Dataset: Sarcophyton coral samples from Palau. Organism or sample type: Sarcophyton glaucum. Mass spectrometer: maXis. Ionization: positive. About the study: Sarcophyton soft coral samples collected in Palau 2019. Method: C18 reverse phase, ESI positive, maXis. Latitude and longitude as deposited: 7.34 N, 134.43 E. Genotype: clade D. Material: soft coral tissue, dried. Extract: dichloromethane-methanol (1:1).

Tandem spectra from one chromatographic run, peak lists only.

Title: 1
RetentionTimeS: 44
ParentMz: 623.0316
peaks:
  623.032: 100
  558.014: 26
  541.006: 8
  540.004: 87
  477.985: 33
  475.988: 20
  457.977: 5
  455.981: 14
  415.965: 12
  413.970: 12
  393.962: 19
  351.950: 7
  331.942: 11
  289.930: 6

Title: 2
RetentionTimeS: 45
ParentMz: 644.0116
peaks:
  644.009: 12
  622.024: 4
  602.023: 7
  345.227: 4
  343.215: 15
  342.202: 9
  341.197: 20
  340.185: 9
  339.183: 22
  329.234: 7
  328.223: 13
  327.218: 100
  325.201: 9

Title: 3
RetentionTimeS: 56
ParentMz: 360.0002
peaks:
  358.195: 33
  357.191: 71
  344.248: 100
  253.180: 25
  183.092: 26
  159.093: 38
  157.072: 36
  145.074: 45
  133.070: 57
  131.056: 31
  121.073: 51
  119.055: 46
  107.054: 40
  93.036: 27

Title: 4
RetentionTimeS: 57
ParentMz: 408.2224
peaks:
  408.225: 7
  393.212: 5
  392.209: 34
  391.213: 24
  390.211: 100
  354.233: 14
  193.084: 3
  159.092: 4
  131.057: 4
  119.055: 8

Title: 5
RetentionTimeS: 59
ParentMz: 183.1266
peaks:
  176.959: 8
  159.945: 3
  141.932: 3
  131.946: 4
  118.916: 3
  113.931: 7
  97.935: 10
  88.898: 4
  84.922: 5
  73.046: 11
  72.043: 100

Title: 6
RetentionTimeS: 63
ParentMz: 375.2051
peaks:
  375.204: 37
  373.188: 34
  357.191: 13
  343.181: 18
  276.149: 16
  275.147: 100
  261.132: 9
  257.135: 13
  195.077: 18
  193.061: 18
  191.082: 14
  177.065: 14
  148.985: 7
  105.038: 9

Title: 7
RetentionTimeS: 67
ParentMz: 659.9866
peaks:
  602.012: 9
  360.216: 12
  359.209: 100
  357.193: 8
  356.182: 10
  355.177: 30
  343.210: 43
  342.202: 16
  341.199: 76
  340.187: 9
  339.181: 39
  328.223: 8
  327.218: 11
  325.202: 11

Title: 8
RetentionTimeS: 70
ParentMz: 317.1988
peaks:
  183.094: 42
  169.076: 42
  161.106: 45
  159.091: 44
  157.074: 73
  149.070: 68
  147.090: 52
  145.074: 69
  143.058: 56
  133.072: 65
  121.071: 64
  119.056: 70
  107.054: 100
  105.037: 55

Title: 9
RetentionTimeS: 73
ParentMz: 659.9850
peaks:
  359.215: 18
  357.192: 17
  356.185: 14
  355.180: 45
  353.198: 9
  345.231: 12
  344.217: 11
  343.212: 49
  342.203: 17
  341.197: 100
  340.185: 11
  339.182: 42
  327.217: 26
  325.202: 8

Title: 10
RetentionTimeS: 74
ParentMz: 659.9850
peaks:
  361.229: 12
  359.208: 37
  357.194: 24
  356.178: 15
  355.178: 41
  353.199: 10
  345.227: 11
  344.215: 13
  343.213: 86
  342.199: 26
  341.197: 100
  340.191: 16
  339.182: 64
  327.217: 36

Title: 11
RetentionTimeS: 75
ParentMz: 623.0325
peaks:
  623.032: 100
  558.015: 29
  541.005: 9
  540.003: 85
  477.985: 31
  475.988: 19
  457.978: 6
  455.982: 15
  415.965: 11
  413.970: 12
  393.964: 18
  351.950: 8
  331.942: 10
  289.929: 7

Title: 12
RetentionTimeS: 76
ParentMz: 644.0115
peaks:
  644.011: 22
  603.019: 3
  602.022: 10
  359.213: 3
  343.214: 22
  342.203: 7
  341.199: 28
  340.191: 7
  339.182: 20
  329.224: 5
  328.219: 18
  327.218: 100
  326.208: 5
  325.203: 27

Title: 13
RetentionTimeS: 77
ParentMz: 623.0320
peaks:
  623.032: 100
  558.015: 26
  541.007: 9
  540.004: 86
  477.985: 34
  475.988: 20
  457.978: 5
  455.982: 16
  415.966: 10
  413.969: 12
  393.962: 20
  351.949: 7
  331.941: 10
  289.930: 6

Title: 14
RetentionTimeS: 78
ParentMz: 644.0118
peaks:
  644.012: 16
  602.018: 11
  345.230: 5
  344.216: 4
  343.214: 20
  342.203: 10
  341.195: 24
  340.179: 7
  339.182: 25
  329.230: 4
  328.222: 18
  327.218: 100
  326.204: 8
  325.201: 27

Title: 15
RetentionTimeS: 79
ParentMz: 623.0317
peaks:
  623.032: 100
  558.015: 29
  541.006: 10
  540.003: 85
  477.984: 33
  475.989: 19
  457.977: 5
  455.983: 16
  415.966: 11
  413.969: 13
  393.963: 17
  351.949: 8
  331.942: 9
  289.929: 5

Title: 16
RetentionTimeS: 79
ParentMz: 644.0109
peaks:
  644.013: 27
  602.018: 12
  345.228: 4
  344.215: 5
  343.216: 22
  342.201: 8
  341.199: 32
  340.193: 3
  339.182: 24
  329.232: 6
  328.222: 18
  327.217: 100
  325.201: 19

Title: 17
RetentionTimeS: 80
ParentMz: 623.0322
peaks:
  623.032: 100
  558.015: 25
  541.007: 9
  540.004: 80
  477.986: 30
  475.989: 17
  457.979: 6
  455.982: 16
  415.964: 10
  413.970: 11
  393.962: 17
  351.948: 6
  331.942: 9
  289.928: 5

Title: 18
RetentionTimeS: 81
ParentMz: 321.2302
peaks:
  159.092: 65
  157.077: 37
  147.090: 59
  145.074: 58
  135.088: 50
  133.072: 77
  125.066: 56
  121.072: 71
  119.055: 81
  109.069: 52
  107.053: 100
  105.038: 57
  93.036: 37
  81.034: 37

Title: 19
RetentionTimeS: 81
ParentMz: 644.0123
peaks:
  644.008: 24
  603.032: 5
  602.019: 18
  357.196: 3
  343.211: 9
  342.199: 9
  341.198: 27
  340.188: 10
  339.183: 29
  329.230: 4
  328.220: 19
  327.219: 100
  326.205: 6
  325.204: 23

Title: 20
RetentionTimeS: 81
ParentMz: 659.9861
peaks:
  361.227: 17
  359.208: 32
  357.192: 13
  356.187: 8
  355.177: 49
  345.228: 15
  344.216: 14
  343.215: 76
  342.202: 19
  341.197: 100
  340.184: 11
  339.181: 49
  327.219: 26
  325.204: 11

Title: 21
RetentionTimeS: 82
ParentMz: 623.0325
peaks:
  623.032: 100
  558.016: 26
  541.005: 10
  540.004: 82
  477.985: 30
  475.990: 18
  457.978: 4
  455.982: 15
  415.965: 11
  413.969: 11
  393.963: 19
  351.950: 7
  331.942: 9
  289.929: 4

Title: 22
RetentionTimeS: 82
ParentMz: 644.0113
peaks:
  644.014: 21
  602.019: 20
  538.003: 4
  343.211: 19
  342.202: 10
  341.199: 29
  340.186: 6
  339.182: 43
  329.229: 5
  328.221: 19
  327.219: 100
  326.202: 4
  325.202: 26

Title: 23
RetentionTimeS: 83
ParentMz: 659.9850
peaks:
  361.228: 14
  359.209: 75
  357.193: 42
  356.179: 13
  355.179: 49
  344.213: 28
  343.212: 79
  343.178: 14
  342.205: 30
  341.198: 100
  340.185: 21
  339.182: 53
  327.218: 39
  325.202: 18

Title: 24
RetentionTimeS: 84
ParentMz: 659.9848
peaks:
  622.034: 13
  361.222: 14
  360.209: 12
  359.207: 44
  357.195: 19
  355.178: 37
  345.224: 15
  345.195: 18
  343.212: 58
  342.199: 29
  341.198: 100
  340.184: 23
  339.181: 49
  327.218: 20

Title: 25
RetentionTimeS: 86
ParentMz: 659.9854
peaks:
  361.225: 43
  360.215: 15
  359.210: 87
  357.194: 37
  356.179: 15
  355.178: 45
  345.227: 17
  345.192: 28
  344.213: 19
  343.213: 55
  341.197: 100
  339.181: 54
  327.219: 30
  325.200: 17

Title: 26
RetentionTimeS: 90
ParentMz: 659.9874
peaks:
  361.228: 15
  359.208: 17
  357.196: 20
  356.181: 10
  355.216: 11
  355.178: 23
  345.228: 9
  343.215: 61
  342.199: 22
  341.198: 100
  340.185: 12
  339.181: 33
  327.216: 14
  325.205: 10

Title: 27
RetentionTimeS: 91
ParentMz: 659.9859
peaks:
  622.030: 14
  361.222: 10
  359.211: 30
  357.193: 33
  356.183: 14
  355.179: 65
  344.217: 25
  343.214: 93
  342.201: 30
  341.198: 100
  340.185: 24
  339.182: 70
  327.216: 38
  325.204: 16

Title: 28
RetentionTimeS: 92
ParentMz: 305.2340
peaks:
  159.093: 43
  149.106: 40
  147.090: 67
  145.075: 47
  135.088: 44
  133.072: 86
  121.071: 72
  119.055: 84
  109.069: 38
  107.054: 100
  105.037: 64
  95.051: 53
  93.035: 41
  81.033: 45

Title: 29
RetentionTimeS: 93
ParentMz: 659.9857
peaks:
  361.226: 9
  359.208: 30
  357.194: 23
  356.178: 17
  355.179: 50
  353.195: 10
  345.227: 17
  343.214: 82
  342.198: 24
  341.196: 100
  340.182: 9
  339.181: 51
  327.214: 19
  325.203: 10

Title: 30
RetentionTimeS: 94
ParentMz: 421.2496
peaks:
  421.248: 100
  419.233: 8
  403.241: 1
  375.185: 1
  363.232: 1
  362.230: 6
  361.226: 23
  359.212: 2
  343.219: 1
  339.149: 1
  161.107: 1
  145.073: 1
  133.074: 1
  119.052: 1

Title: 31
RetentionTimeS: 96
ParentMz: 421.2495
peaks:
  421.250: 100
  419.235: 14
  375.174: 3
  362.224: 8
  361.226: 30
  359.208: 6
  291.151: 1
  265.061: 2
  215.159: 2
  157.071: 1
  156.069: 1
  130.972: 2
  121.071: 2

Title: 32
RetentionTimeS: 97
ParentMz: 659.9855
peaks:
  361.232: 16
  360.214: 13
  359.208: 86
  357.195: 48
  355.179: 51
  344.220: 21
  343.212: 93
  342.202: 37
  341.197: 100
  340.181: 15
  339.183: 59
  328.220: 15
  327.215: 43
  325.205: 21

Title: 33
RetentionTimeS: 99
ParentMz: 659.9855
peaks:
  361.218: 9
  360.213: 14
  359.206: 45
  357.195: 26
  356.185: 10
  355.177: 36
  353.203: 7
  345.229: 14
  344.218: 15
  343.216: 75
  342.202: 14
  341.198: 100
  339.184: 50
  327.219: 35

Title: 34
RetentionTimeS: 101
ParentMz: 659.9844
peaks:
  361.226: 12
  359.210: 50
  357.195: 36
  356.182: 9
  355.178: 36
  345.226: 13
  344.218: 12
  343.213: 77
  342.199: 20
  341.197: 100
  340.184: 14
  339.183: 55
  327.212: 17
  325.197: 7

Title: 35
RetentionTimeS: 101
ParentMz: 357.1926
peaks:
  357.191: 100
  355.176: 43
  253.176: 11
  223.128: 12
  206.007: 11
  188.897: 18
  183.094: 14
  181.076: 12
  169.075: 14
  159.086: 14
  151.084: 16
  133.040: 13
  129.038: 11
  95.051: 12

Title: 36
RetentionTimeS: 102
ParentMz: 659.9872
peaks:
  622.029: 7
  361.225: 10
  360.211: 10
  359.210: 45
  357.193: 28
  356.185: 7
  355.178: 32
  345.233: 10
  343.214: 78
  342.203: 17
  341.197: 100
  340.186: 14
  339.183: 31
  327.219: 28

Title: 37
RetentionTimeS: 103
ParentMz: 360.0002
peaks:
  357.195: 45
  344.245: 100
  225.141: 22
  175.121: 25
  149.106: 25
  145.074: 26
  135.051: 23
  133.074: 37
  131.056: 29
  119.054: 26
  109.072: 25
  107.053: 24
  105.039: 22
  93.036: 30

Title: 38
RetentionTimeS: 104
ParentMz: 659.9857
peaks:
  361.228: 19
  360.216: 10
  359.211: 42
  357.192: 25
  355.177: 62
  353.196: 12
  345.230: 11
  343.213: 94
  342.203: 12
  341.198: 100
  340.187: 18
  339.181: 42
  327.215: 25
  325.196: 10

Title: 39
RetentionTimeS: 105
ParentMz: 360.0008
peaks:
  358.196: 99
  357.191: 85
  344.248: 99
  211.129: 69
  185.109: 100
  183.094: 56
  159.093: 80
  151.087: 50
  147.089: 71
  145.076: 58
  133.071: 63
  131.057: 68
  119.055: 77
  109.070: 60

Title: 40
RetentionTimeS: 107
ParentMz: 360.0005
peaks:
  358.196: 34
  357.192: 49
  344.250: 100
  197.112: 34
  183.092: 27
  161.106: 35
  159.091: 41
  147.090: 62
  145.075: 72
  135.091: 31
  133.074: 62
  131.057: 27
  121.069: 26
  107.054: 37

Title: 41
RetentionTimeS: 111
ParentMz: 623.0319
peaks:
  623.032: 100
  558.016: 28
  541.008: 10
  540.004: 91
  477.985: 33
  475.990: 21
  457.978: 5
  455.981: 17
  415.966: 11
  413.971: 12
  393.962: 19
  351.950: 7
  331.943: 10
  289.929: 5

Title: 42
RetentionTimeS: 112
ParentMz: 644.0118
peaks:
  644.012: 23
  622.026: 4
  603.019: 5
  602.022: 18
  343.212: 16
  342.201: 9
  341.197: 33
  340.187: 4
  339.181: 29
  329.231: 8
  328.220: 31
  327.217: 100
  326.206: 12
  325.200: 34

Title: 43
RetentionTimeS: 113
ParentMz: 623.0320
peaks:
  623.032: 100
  558.015: 26
  541.008: 9
  540.004: 86
  477.984: 33
  475.990: 16
  457.977: 4
  455.982: 17
  415.966: 10
  413.969: 12
  393.962: 16
  351.951: 8
  331.941: 9
  289.930: 5

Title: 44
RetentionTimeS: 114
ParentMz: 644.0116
peaks:
  644.012: 25
  622.036: 4
  602.021: 11
  405.202: 4
  343.213: 13
  342.196: 8
  341.197: 36
  340.184: 10
  339.183: 27
  329.232: 8
  328.220: 29
  327.217: 100
  326.202: 6
  325.201: 24

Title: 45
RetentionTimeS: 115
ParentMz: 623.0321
peaks:
  623.031: 100
  558.015: 31
  541.006: 10
  540.003: 87
  477.985: 32
  475.989: 19
  457.977: 6
  455.981: 17
  415.965: 14
  413.969: 14
  393.962: 18
  351.950: 6
  331.943: 11
  289.930: 6

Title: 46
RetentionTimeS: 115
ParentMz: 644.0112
peaks:
  644.012: 18
  602.022: 14
  343.214: 10
  342.202: 10
  341.198: 34
  340.184: 9
  339.182: 29
  337.163: 6
  329.226: 5
  328.220: 23
  327.218: 100
  327.179: 5
  326.200: 5
  325.204: 18

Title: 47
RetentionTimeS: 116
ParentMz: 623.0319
peaks:
  623.032: 100
  558.015: 27
  541.007: 10
  540.004: 84
  477.985: 33
  475.989: 19
  457.977: 6
  455.983: 17
  415.966: 11
  413.970: 10
  393.964: 18
  351.950: 8
  331.942: 8
  289.929: 5

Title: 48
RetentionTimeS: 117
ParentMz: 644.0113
peaks:
  644.009: 22
  602.019: 10
  357.193: 8
  344.217: 5
  343.213: 20
  342.203: 15
  341.198: 37
  340.183: 9
  339.184: 34
  329.237: 4
  328.225: 19
  327.218: 100
  326.207: 9
  325.200: 23

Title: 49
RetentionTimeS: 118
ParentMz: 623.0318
peaks:
  623.032: 100
  558.015: 29
  541.007: 9
  540.003: 82
  477.984: 34
  475.989: 17
  457.978: 7
  455.982: 17
  415.966: 13
  413.968: 12
  393.963: 23
  351.950: 8
  331.942: 11
  289.930: 7

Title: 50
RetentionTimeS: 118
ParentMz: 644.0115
peaks:
  644.008: 25
  622.023: 4
  602.023: 8
  345.226: 6
  343.212: 18
  342.199: 12
  341.198: 20
  340.187: 9
  339.182: 24
  329.234: 6
  328.224: 15
  327.217: 100
  326.204: 7
  325.203: 26

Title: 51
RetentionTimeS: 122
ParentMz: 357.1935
peaks:
  357.194: 100
  355.224: 19
  355.182: 77
  299.191: 11
  217.103: 13
  198.090: 17
  189.076: 11
  169.079: 13
  159.093: 15
  155.058: 12
  133.073: 13
  119.057: 14
  107.051: 17
  105.035: 19

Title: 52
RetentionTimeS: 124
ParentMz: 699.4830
peaks:
  383.212: 3
  363.230: 4
  362.228: 22
  361.225: 100
  359.210: 12

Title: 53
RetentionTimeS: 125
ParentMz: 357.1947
peaks:
  357.194: 100
  355.209: 28
  355.179: 50
  290.000: 17
  185.109: 31
  169.077: 16
  145.073: 37
  133.073: 31
  131.058: 20
  121.071: 24
  119.055: 20
  117.040: 16
  107.051: 25
  105.038: 44

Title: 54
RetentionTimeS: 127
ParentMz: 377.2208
peaks:
  377.220: 100
  375.204: 16
  357.191: 7
  339.178: 9
  275.145: 16
  193.065: 5
  187.127: 5
  169.080: 5
  159.091: 7
  148.985: 5
  147.088: 6
  119.057: 5
  109.070: 5
  105.037: 9

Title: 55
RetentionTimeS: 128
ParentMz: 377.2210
peaks:
  377.221: 100
  375.202: 13
  359.212: 6
  343.180: 9
  339.186: 8
  275.147: 15
  187.127: 6
  173.106: 6
  147.090: 10
  145.073: 6
  133.074: 8
  131.057: 10
  130.972: 6
  121.070: 8

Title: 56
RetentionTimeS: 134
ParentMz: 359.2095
peaks:
  359.208: 100
  357.190: 4
  199.124: 2
  171.095: 4
  169.079: 2
  159.090: 3
  145.074: 3
  133.073: 3
  131.058: 3
  121.071: 5
  119.055: 3
  107.054: 3
  105.037: 4
  95.051: 2

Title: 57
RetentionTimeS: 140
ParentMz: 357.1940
peaks:
  357.193: 100
  355.180: 33
  225.109: 8
  211.133: 9
  183.095: 12
  169.076: 9
  161.074: 10
  159.092: 10
  145.069: 8
  143.059: 12
  133.070: 13
  119.054: 8
  107.055: 8
  105.038: 12

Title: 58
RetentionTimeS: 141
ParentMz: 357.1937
peaks:
  357.191: 100
  355.181: 43
  341.164: 15
  197.111: 31
  173.112: 18
  157.072: 16
  155.017: 16
  147.090: 30
  133.070: 20
  107.055: 33
  105.040: 14
  95.051: 31
  91.019: 25
  81.034: 17

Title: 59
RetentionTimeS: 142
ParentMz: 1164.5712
peaks:
  1164.565: 64
  1161.278: 7
  1160.310: 8
  1124.287: 6
  302.103: 9
  292.114: 6
  275.089: 9
  228.115: 9
  171.089: 34
  144.093: 14
  143.091: 100
  136.048: 14
  120.049: 10
  86.061: 23

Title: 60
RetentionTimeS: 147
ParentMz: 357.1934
peaks:
  357.195: 100
  355.217: 23
  355.175: 68
  253.175: 28
  189.105: 18
  183.096: 24
  173.110: 15
  159.088: 15
  157.075: 28
  149.068: 18
  145.072: 14
  143.058: 17
  133.072: 16
  105.037: 25

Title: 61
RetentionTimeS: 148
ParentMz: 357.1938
peaks:
  357.194: 100
  355.174: 73
  299.191: 31
  210.121: 26
  197.114: 27
  175.089: 32
  163.086: 40
  157.075: 21
  147.091: 28
  147.054: 18
  135.052: 18
  133.075: 26
  119.058: 20
  91.020: 22

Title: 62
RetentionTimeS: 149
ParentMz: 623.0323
peaks:
  623.031: 100
  558.015: 29
  541.008: 9
  540.003: 86
  477.985: 33
  475.990: 19
  457.978: 5
  455.982: 16
  415.965: 12
  413.970: 13
  393.963: 21
  351.950: 8
  331.943: 9
  289.929: 5

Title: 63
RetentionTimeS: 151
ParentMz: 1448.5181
peaks:
  1448.518: 100
  1441.012: 2
  1440.515: 2
  1440.003: 4
  1439.506: 3
  1439.008: 3
  1438.521: 2
  1436.028: 2
  1435.517: 2
  1435.017: 3
  1434.537: 5
  1434.020: 5
  1433.525: 3
  1354.979: 2

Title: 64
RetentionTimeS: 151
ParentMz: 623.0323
peaks:
  623.032: 100
  558.016: 25
  541.006: 10
  540.003: 75
  477.985: 28
  475.989: 16
  457.978: 4
  455.981: 15
  415.965: 10
  413.970: 10
  393.962: 15
  351.949: 6
  331.942: 7
  289.929: 5

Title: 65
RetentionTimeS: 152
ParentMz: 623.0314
peaks:
  623.031: 100
  558.013: 24
  541.007: 10
  540.004: 78
  477.984: 31
  475.989: 17
  457.978: 5
  455.983: 12
  415.967: 10
  413.970: 12
  393.963: 16
  351.951: 6
  331.941: 8
  289.928: 5

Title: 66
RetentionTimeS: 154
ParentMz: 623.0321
peaks:
  623.032: 100
  558.015: 25
  541.005: 10
  540.004: 80
  477.984: 30
  475.989: 16
  457.979: 5
  455.981: 17
  415.966: 11
  413.970: 11
  393.963: 17
  351.950: 6
  331.943: 10
  289.930: 5

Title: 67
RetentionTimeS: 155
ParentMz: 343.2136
peaks:
  343.212: 100
  341.197: 31
  197.112: 11
  183.092: 16
  161.106: 10
  159.090: 16
  133.074: 18
  131.057: 10
  121.072: 19
  119.056: 26
  109.068: 11
  107.053: 14
  105.037: 20
  95.051: 10

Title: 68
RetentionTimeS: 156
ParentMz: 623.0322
peaks:
  623.031: 100
  558.014: 24
  541.007: 9
  540.003: 76
  477.985: 29
  475.988: 13
  457.978: 5
  455.982: 15
  415.965: 8
  413.970: 8
  393.962: 14
  351.949: 4
  331.943: 7
  289.929: 4

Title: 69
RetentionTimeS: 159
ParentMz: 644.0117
peaks:
  644.014: 19
  622.025: 6
  602.019: 8
  357.194: 5
  343.212: 15
  342.202: 7
  341.197: 28
  340.185: 7
  339.182: 28
  328.222: 21
  327.219: 100
  326.204: 9
  325.204: 17
  323.188: 5

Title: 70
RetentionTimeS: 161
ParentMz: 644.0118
peaks:
  644.009: 15
  602.017: 22
  357.188: 9
  345.230: 19
  343.218: 25
  342.203: 7
  341.197: 49
  339.180: 22
  337.166: 7
  328.221: 20
  327.219: 100
  326.209: 7
  325.202: 34
  264.254: 8

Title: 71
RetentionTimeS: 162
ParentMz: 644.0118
peaks:
  644.011: 15
  622.018: 7
  602.028: 12
  345.232: 30
  343.213: 18
  342.200: 12
  341.197: 55
  340.191: 8
  339.181: 30
  329.226: 8
  328.223: 19
  327.218: 100
  326.205: 13
  325.199: 27

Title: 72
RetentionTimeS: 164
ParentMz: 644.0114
peaks:
  644.011: 30
  602.023: 13
  345.228: 12
  343.214: 27
  342.196: 7
  341.198: 36
  340.183: 6
  339.182: 27
  337.174: 6
  328.222: 20
  327.218: 100
  326.205: 9
  325.196: 22
  323.180: 11

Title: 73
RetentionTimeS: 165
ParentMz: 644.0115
peaks:
  644.010: 15
  602.013: 15
  344.209: 9
  343.212: 46
  342.200: 11
  341.196: 68
  339.184: 45
  329.231: 15
  328.220: 38
  327.217: 100
  326.210: 10
  325.203: 65
  225.146: 8
  133.071: 8

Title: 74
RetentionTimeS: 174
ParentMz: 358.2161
peaks:
  358.216: 100
  349.712: 36
  349.210: 98
  340.708: 30
  340.205: 92
  331.199: 32
  311.140: 18
  307.158: 29
  298.156: 29
  207.095: 18
  198.088: 34
  189.082: 36
  165.043: 21
  107.054: 18

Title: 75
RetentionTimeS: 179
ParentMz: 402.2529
peaks:
  402.254: 100
  400.207: 1
  369.165: 1
  343.212: 3
  342.200: 2
  341.199: 8
  281.133: 1
  157.074: 1
  133.074: 1
  131.056: 1
  121.070: 1
  115.929: 2
  107.053: 1
  105.039: 1

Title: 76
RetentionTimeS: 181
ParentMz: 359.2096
peaks:
  359.209: 100
  340.204: 2
  207.092: 2
  198.089: 3
  159.091: 3
  157.075: 2
  147.091: 3
  145.074: 2
  133.073: 3
  121.070: 2
  119.055: 3
  107.053: 4
  105.038: 3
  95.050: 2

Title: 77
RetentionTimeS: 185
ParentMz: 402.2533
peaks:
  402.253: 100
  361.222: 1
  359.205: 2
  343.216: 3
  342.202: 3
  341.197: 9
  171.095: 1
  159.091: 1
  147.087: 1
  133.941: 1
  119.055: 1
  117.039: 1
  107.054: 1
  93.036: 1

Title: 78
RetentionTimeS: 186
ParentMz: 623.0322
peaks:
  623.032: 100
  558.015: 30
  541.006: 8
  540.004: 85
  477.984: 34
  475.989: 19
  457.978: 6
  455.982: 17
  415.965: 12
  413.969: 12
  393.962: 20
  351.950: 7
  331.942: 10
  289.929: 6

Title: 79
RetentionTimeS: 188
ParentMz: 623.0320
peaks:
  623.032: 100
  558.015: 26
  541.007: 8
  540.003: 76
  477.985: 27
  475.990: 15
  457.979: 4
  455.981: 15
  415.965: 10
  413.970: 9
  393.962: 15
  351.951: 6
  331.943: 7
  289.928: 4

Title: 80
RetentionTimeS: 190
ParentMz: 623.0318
peaks:
  623.032: 100
  558.015: 26
  541.006: 9
  540.004: 78
  477.985: 30
  475.989: 16
  457.979: 6
  455.982: 14
  415.965: 10
  413.970: 11
  393.962: 15
  351.950: 6
  331.942: 8
  289.929: 4

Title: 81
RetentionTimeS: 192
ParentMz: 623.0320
peaks:
  623.032: 100
  558.015: 25
  541.006: 8
  540.004: 77
  477.985: 29
  475.988: 17
  457.978: 4
  455.982: 14
  415.966: 8
  413.969: 10
  393.963: 15
  351.950: 6
  331.942: 9
  289.930: 5

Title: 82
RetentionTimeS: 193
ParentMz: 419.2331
peaks:
  419.233: 100
  417.216: 2
  377.220: 1
  361.222: 3
  360.211: 8
  359.209: 31
  315.215: 4
  147.089: 1

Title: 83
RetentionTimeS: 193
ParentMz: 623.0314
peaks:
  623.031: 100
  558.014: 26
  541.005: 7
  540.004: 76
  477.985: 29
  475.989: 17
  457.978: 6
  455.983: 13
  415.967: 10
  413.970: 10
  393.963: 18
  351.952: 5
  331.943: 9
  289.930: 4

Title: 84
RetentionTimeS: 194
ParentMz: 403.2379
peaks:
  403.238: 100
  401.222: 9
  359.177: 2
  344.216: 7
  343.213: 37
  342.200: 2
  341.197: 8
  159.092: 2
  147.091: 1
  145.074: 2
  133.072: 1
  119.055: 2
  107.054: 1
  105.037: 2

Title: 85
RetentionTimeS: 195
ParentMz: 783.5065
peaks:
  405.244: 4
  404.241: 25
  403.238: 100
  402.251: 6
  401.222: 15
  343.214: 4

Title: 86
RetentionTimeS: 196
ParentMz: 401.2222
peaks:
  401.222: 92
  343.212: 13
  342.201: 17
  341.198: 100
  159.092: 4
  153.066: 3
  145.074: 3
  133.072: 5
  119.055: 4
  107.053: 4
  105.037: 3
  93.036: 3

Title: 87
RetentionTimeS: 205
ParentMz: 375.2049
peaks:
  375.203: 70
  373.190: 51
  357.192: 36
  333.192: 26
  313.165: 100
  301.164: 22
  258.139: 29
  230.108: 28
  192.152: 90
  169.077: 19
  161.033: 37
  149.032: 61
  147.051: 42
  106.006: 49

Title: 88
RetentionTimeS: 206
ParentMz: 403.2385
peaks:
  403.238: 100
  401.221: 9
  365.199: 2
  344.217: 7
  343.213: 33
  342.203: 2
  341.196: 7
  157.077: 2
  147.090: 4
  145.074: 2
  133.072: 2
  119.056: 2
  107.053: 2
  105.038: 2

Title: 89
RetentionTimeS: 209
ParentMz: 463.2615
peaks:
  463.261: 100
  461.248: 20
  423.195: 8
  405.184: 7
  404.243: 24
  403.238: 93
  402.225: 6
  401.224: 17
  377.191: 8
  360.179: 6
  344.218: 9
  343.215: 28
  341.196: 6
  297.213: 8

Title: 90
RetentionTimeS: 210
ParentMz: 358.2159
peaks:
  358.213: 86
  356.180: 49
  349.211: 100
  340.206: 51
  313.165: 40
  183.093: 32
  173.108: 37
  159.091: 46
  147.090: 74
  145.074: 45
  133.072: 33
  131.056: 32
  119.055: 65
  107.055: 50

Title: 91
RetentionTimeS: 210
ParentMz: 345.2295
peaks:
  345.228: 13
  343.214: 100
  199.128: 5
  185.112: 6
  173.106: 5
  161.108: 6
  159.093: 7
  147.090: 9
  145.073: 10
  131.056: 7
  121.071: 6
  119.055: 11
  107.053: 10
  105.038: 9
